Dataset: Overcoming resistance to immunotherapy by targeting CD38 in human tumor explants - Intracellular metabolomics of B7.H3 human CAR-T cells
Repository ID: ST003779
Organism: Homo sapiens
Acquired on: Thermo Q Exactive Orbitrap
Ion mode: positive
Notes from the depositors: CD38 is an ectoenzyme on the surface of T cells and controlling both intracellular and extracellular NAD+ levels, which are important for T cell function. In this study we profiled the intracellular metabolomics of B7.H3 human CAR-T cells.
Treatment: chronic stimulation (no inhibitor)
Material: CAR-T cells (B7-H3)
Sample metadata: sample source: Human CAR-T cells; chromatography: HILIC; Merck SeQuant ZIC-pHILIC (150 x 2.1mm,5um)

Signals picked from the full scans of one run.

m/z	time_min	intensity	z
159.077	9.92	5.3e6	1
184.074	9.94	1.3e8	1
136.064	9.94	6.5e6	-
102.055	9.98	5.4e6	1
83.061	9.98	3.8e6	-
148.061	9.99	1.7e8	1
130.050	9.99	5.3e7	1
154.075	9.99	2.6e7	-
100.087	9.99	1.8e7	1
149.064	9.99	9.6e6	1
84.045	9.99	8.0e6	1
136.064	9.99	7.3e6	-
102.055	10.01	6.3e6	1
273.120	10.01	4.9e6	1
230.114	10.07	1.1e7	1
83.061	10.07	3.1e6	-
101.071	10.09	1.9e7	-
118.086	10.09	5.2e6	-
134.045	10.13	7.8e6	1
139.055	10.13	4.4e6	-
321.093	10.19	1.1e7	1
120.066	10.19	5.1e6	-
101.071	10.21	3.0e7	-
104.071	10.25	2.7e6	-
118.086	10.27	4.9e6	-
83.061	10.27	2.7e6	-
188.053	10.32	2.8e6	1
120.066	10.34	8.4e6	1
166.071	10.36	2.8e8	1
231.098	10.36	3.2e6	1
248.124	10.38	1.1e7	1
155.082	10.38	6.9e6	1
118.086	10.38	5.3e6	-
83.061	10.38	3.0e6	-
101.071	10.40	5.2e7	1
118.086	10.48	5.5e6	-
302.099	10.48	2.7e6	1
303.083	10.57	3.7e6	1
104.071	10.57	3.4e6	-
230.066	10.63	1.3e7	1
275.088	10.63	3.6e6	1
101.071	10.71	3.3e7	-
241.031	10.71	1.9e7	1
249.046	10.71	1.6e7	-
260.077	10.73	3.7e6	1
247.140	10.77	2.6e6	1
314.109	10.81	3.1e6	1
128.034	10.88	5.5e6	1
172.024	10.88	4.0e6	1
230.114	10.92	4.8e6	1
339.104	10.92	2.6e6	1
347.072	10.98	4.5e6	1
508.004	11.00	8.5e6	1
369.054	11.00	2.3e6	1
337.172	11.12	4.4e7	1
171.113	11.27	4.0e6	1
365.083	11.27	2.9e6	1
203.151	11.29	3.8e6	1
89.071	11.37	2.4e6	1
236.124	11.47	2.8e6	1
166.071	11.51	6.0e6	-
177.087	11.55	1.8e7	1
118.086	11.55	5.4e6	-
364.099	11.88	2.6e6	1
347.073	11.98	7.0e6	1
619.168	11.98	3.2e6	1
307.077	12.00	5.0e6	1
189.160	12.13	3.2e6	1
230.114	12.39	2.6e6	1
133.097	12.43	8.1e6	1
116.071	12.45	9.4e6	1
115.087	12.45	2.5e6	1
161.129	12.69	3.5e6	1
145.061	13.20	4.2e6	1
177.087	13.22	3.7e7	1
130.087	13.32	6.6e6	-
172.134	13.40	2.7e6	-
130.159	13.42	2.3e6	-
147.113	13.44	1.5e7	1
130.087	13.44	8.8e6	1
155.127	13.46	2.0e7	-
137.104	13.46	1.1e7	-
118.086	13.87	5.2e6	-
175.119	13.93	2.9e8	1
184.124	13.93	4.2e6	-
176.117	13.93	4.2e6	-
158.093	13.93	3.1e6	-
185.128	13.95	8.9e7	1
130.098	13.95	3.0e6	-
118.086	14.01	5.0e6	-
114.092	14.84	2.3e6	-
104.071	15.55	2.7e6	-
124.087	16.51	4.1e6	1
165.087	16.57	3.8e6	-
128.954	16.75	2.6e6	-
165.087	16.77	4.7e6	-
124.087	16.81	3.2e6	1
130.159	16.87	2.4e6	-
124.087	16.91	3.5e6	1
118.086	16.95	4.7e6	-
